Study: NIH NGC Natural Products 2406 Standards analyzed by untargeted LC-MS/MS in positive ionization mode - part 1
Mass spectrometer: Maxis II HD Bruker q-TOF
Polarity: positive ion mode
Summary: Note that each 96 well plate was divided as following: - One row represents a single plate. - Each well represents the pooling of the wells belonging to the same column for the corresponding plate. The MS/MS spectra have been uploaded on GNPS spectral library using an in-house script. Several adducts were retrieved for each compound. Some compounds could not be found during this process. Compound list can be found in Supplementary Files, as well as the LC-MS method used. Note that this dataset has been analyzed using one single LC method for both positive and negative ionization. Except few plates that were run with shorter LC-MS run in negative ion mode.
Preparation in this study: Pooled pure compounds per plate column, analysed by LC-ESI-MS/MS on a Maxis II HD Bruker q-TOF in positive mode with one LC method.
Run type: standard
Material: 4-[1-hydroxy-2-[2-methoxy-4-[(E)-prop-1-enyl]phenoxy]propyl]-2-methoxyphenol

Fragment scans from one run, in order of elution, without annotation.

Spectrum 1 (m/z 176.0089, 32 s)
Vs [>70%]: [95.0094]
S [30-70%]: [86.0036]
M [10-30%]: [125.0088, 116.0047, 104.0147, 96.0010, 86.9927]
W [<10%]: [146.0046, 107.9974, 106.9964, 105.0116, 94.9842, 87.9964, 76.9964, 70.9796]

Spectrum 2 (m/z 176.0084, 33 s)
Vs [>70%]: [95.0088]
S [30-70%]: [86.0027]
M [10-30%]: [146.0079, 125.0103, 104.0143, 86.9942]
W [<10%]: [138.9759, 136.9998, 118.9494, 116.9922, 116.0041, 109.0185, 106.9998, 94.9790, 87.9926, 78.9888, 77.9863, 76.9974]

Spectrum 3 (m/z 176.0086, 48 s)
Vs [>70%]: [95.0084]
S [30-70%]: [116.0045, 104.0138, 86.0038]
M [10-30%]: [146.0054, 125.0108, 117.0017, 92.9195, 86.9866, 77.0008]
W [<10%]: [136.9976, 120.0010, 118.9469, 109.9853, 107.9868, 106.9438, 97.9943, 79.0216]

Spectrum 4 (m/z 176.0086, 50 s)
Vs [>70%]: [95.0089]
S [30-70%]: [116.0046, 104.0134, 86.0026]
M [10-30%]: [96.0058]
W [<10%]: [146.0053, 127.0047, 125.0075, 118.9890, 100.9813, 99.0033, 97.9956, 89.9826, 87.9302, 86.9897, 77.9880]

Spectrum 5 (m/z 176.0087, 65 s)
Vs [>70%]: [95.0076]
S [30-70%]: [86.0036]
M [10-30%]: [146.0075, 125.0111, 116.0051, 106.9967, 95.9965, 86.9895, 76.9997]
W [<10%]: [152.9922, 109.9884, 108.9953, 104.0154, 104.0001, 99.0029, 97.0954, 85.8837, 74.9770]

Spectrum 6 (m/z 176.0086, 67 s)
Vs [>70%]: [95.0086]
S [30-70%]: [86.0041]
M [10-30%]: [146.0092, 125.0101, 116.0060, 105.0126, 104.0142, 95.9975, 76.9951]
W [<10%]: [129.0067, 110.9779, 109.9750, 107.0014, 104.0002, 98.0009, 86.9920, 86.0555, 85.9687]

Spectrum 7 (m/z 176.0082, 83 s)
Vs [>70%]: [95.0089]
S [30-70%]: [116.0063, 86.0025]
M [10-30%]: [106.9983, 104.0116, 96.0091, 76.9986]
W [<10%]: [146.0074, 125.0073, 117.9954, 86.0377, 77.9886, 72.9861]

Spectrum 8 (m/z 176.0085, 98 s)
Vs [>70%]: [95.0094]
S [30-70%]: [104.0131]
M [10-30%]: [146.0067, 125.0085, 116.0045, 86.0017, 85.9849]
W [<10%]: [125.1245, 117.0007, 97.0008, 96.0062, 91.9793, 89.9993, 77.9869, 76.9946, 74.9817]

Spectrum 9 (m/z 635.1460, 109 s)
Vs [>70%]: [323.0587, 223.0577]
S [30-70%]: [441.0714, 404.0936, 300.0153, 85.0283]
M [10-30%]: [596.1187, 519.0770, 362.0712, 332.0627, 324.0652, 319.9315, 315.0363, 296.9735, 282.0036, 219.0157, 146.9950, 98.9757]

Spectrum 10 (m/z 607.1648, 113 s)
Vs [>70%]: [223.0594]
M [10-30%]: [385.1109, 190.0260]
W [<10%]: [224.0629, 208.0341, 162.0313]

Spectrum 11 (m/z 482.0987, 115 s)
Vs [>70%]: [323.0635, 223.0583]
S [30-70%]: [441.0670, 332.0664, 300.0198, 151.0375]
M [10-30%]: [423.0647, 393.0497, 284.9843, 282.0070, 251.0388, 237.0326, 219.0139, 193.0494, 190.0233, 165.0531, 116.9872, 110.9717]

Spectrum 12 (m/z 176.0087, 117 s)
Vs [>70%]: [95.0093]
S [30-70%]: [116.0055, 107.0010, 104.0148, 86.0038]
M [10-30%]: [76.9980]
W [<10%]: [154.0187, 146.0078, 125.0083, 120.0068, 118.9495, 117.9980, 107.9896, 95.9852, 93.1239, 86.9888, 86.9703, 85.9833]

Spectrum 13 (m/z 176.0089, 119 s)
Vs [>70%]: [95.0091]
S [30-70%]: [86.0039]
M [10-30%]: [146.0106, 116.0066, 104.0133, 95.9983]
W [<10%]: [125.0094, 116.9960, 100.9836, 92.9513, 87.0004, 79.0182, 77.9889, 76.9994, 72.9936]

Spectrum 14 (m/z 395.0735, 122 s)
Vs [>70%]: [301.0717]
M [10-30%]: [393.0396, 375.0388, 367.0916, 312.0524, 306.0438, 261.0438, 257.0406, 257.0139, 218.0294, 207.0283, 201.0039, 174.0296, 158.9942, 144.9798, 140.9902, 110.9753, 98.9745]

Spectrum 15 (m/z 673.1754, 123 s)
Vs [>70%]: [301.0702]
M [10-30%]: [463.1227, 302.0740]
W [<10%]: [464.1272]

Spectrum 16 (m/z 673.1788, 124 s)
Vs [>70%]: [301.0710]
S [30-70%]: [463.1237]
M [10-30%]: [302.0740]
W [<10%]: [464.1256]

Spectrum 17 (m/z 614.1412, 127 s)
Vs [>70%]: [302.0735, 301.0710]
M [10-30%]: [464.1242, 303.0789]
W [<10%]: [614.1455, 465.1332, 463.1222, 429.0475, 417.0522, 399.0395, 375.0416, 333.0481, 317.0812, 300.7162, 237.0308, 201.0102, 137.0263, 98.9756]

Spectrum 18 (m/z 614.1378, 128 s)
Vs [>70%]: [302.0744, 301.0694]
M [10-30%]: [464.1306, 303.0760]
W [<10%]: [465.1411, 394.9362, 375.0349, 234.0839, 221.0426, 219.0221, 214.0436, 203.0189, 167.0367, 134.9953]

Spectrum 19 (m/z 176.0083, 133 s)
Vs [>70%]: [95.0093]
S [30-70%]: [86.0021]
M [10-30%]: [116.0048, 104.0124, 76.9955]
W [<10%]: [146.0077, 118.9480, 105.0192, 97.9931, 95.9994, 88.0026, 87.0016]

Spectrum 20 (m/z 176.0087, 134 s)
Vs [>70%]: [95.0084]
S [30-70%]: [116.0049, 104.0159, 96.0000, 86.0033]
M [10-30%]: [125.0098, 97.9958, 85.9874]
W [<10%]: [146.0083, 118.0017, 116.9995, 108.9922, 107.0923, 102.9487, 86.9943, 78.0121, 77.9275, 76.9972]

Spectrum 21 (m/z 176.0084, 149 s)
Vs [>70%]: [95.0086]
S [30-70%]: [116.0058, 104.0131, 86.0036]
M [10-30%]: [95.9987, 76.9992]
W [<10%]: [146.0076, 139.0238, 136.9978, 125.0094, 116.9976, 108.0002, 107.0006, 100.9695, 86.9914, 78.9943, 72.9918]

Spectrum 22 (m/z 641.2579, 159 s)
Vs [>70%]: [147.0437]
M [10-30%]: [309.0938, 148.0448]
W [<10%]: [291.0934, 165.0528, 149.0584, 123.0457, 119.0489]

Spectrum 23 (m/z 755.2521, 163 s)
Vs [>70%]: [147.0438]
M [10-30%]: [129.0546, 119.0497]
W [<10%]: [567.1897, 293.0978, 189.0749, 171.0648, 148.0454, 111.0432, 107.0481]

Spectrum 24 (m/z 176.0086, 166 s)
Vs [>70%]: [95.0082]
S [30-70%]: [116.0058, 86.0032]
M [10-30%]: [146.0046, 125.0098, 104.0117, 96.0055, 77.9909]
W [<10%]: [111.1101, 107.0015, 102.9483, 98.0152, 97.9934, 87.9906, 86.9867, 78.9944, 76.9877, 72.9854]

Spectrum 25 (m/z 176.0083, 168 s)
Vs [>70%]: [95.0086]
S [30-70%]: [116.0063, 86.0048]
M [10-30%]: [146.0080, 125.0115, 104.0156, 96.0011, 76.9960]
W [<10%]: [137.0008, 116.9934, 109.9878, 108.0058, 107.0009, 105.0155, 102.9541, 99.9900, 86.9901, 83.0212]

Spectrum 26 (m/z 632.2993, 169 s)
Vs [>70%]: [632.2996]
M [10-30%]: [388.1905, 358.1805]
W [<10%]: [494.2316, 418.1989, 404.1833, 390.2053, 389.1925, 374.1752, 359.1840, 282.1467, 268.1303, 252.1363, 251.1290, 238.1255, 146.0962, 145.0870, 137.0589]

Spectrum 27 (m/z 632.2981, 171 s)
Vs [>70%]: [632.2990]
S [30-70%]: [388.1906]
M [10-30%]: [358.1799, 251.1280]
W [<10%]: [418.2023, 389.1953, 376.1892, 375.1733, 374.1758, 360.1915, 359.1808, 344.1635, 282.1516, 253.1432, 252.1382, 145.0878, 144.0795, 137.0584]

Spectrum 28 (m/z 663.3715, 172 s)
Vs [>70%]: [418.2013]
S [30-70%]: [502.3159, 483.3080, 482.2183, 465.2983, 309.1770, 270.1633, 263.0928, 259.1664, 251.1335, 250.0832, 243.1191, 189.1280, 175.1118, 159.1149, 145.0972]
M [10-30%]: [373.0681, 316.1276]

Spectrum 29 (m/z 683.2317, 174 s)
Vs [>70%]: [131.0485]
M [10-30%]: [481.1385, 352.2182, 341.1096, 277.1091, 191.1044, 173.0611, 159.1220, 132.0525, 107.0453, 103.0559]
W [<10%]: [511.2886, 463.2829, 443.1244, 247.0589, 183.1244, 135.0591, 85.0345]

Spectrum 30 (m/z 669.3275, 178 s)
Vs [>70%]: [485.2911]
S [30-70%]: [531.2958, 513.2858, 467.2785, 449.2709, 203.1063, 175.1110]
M [10-30%]: [532.3036, 495.2733, 486.2930, 468.2757, 431.2585, 329.2140, 311.2021, 204.1108, 161.0963, 97.0646, 95.0496]
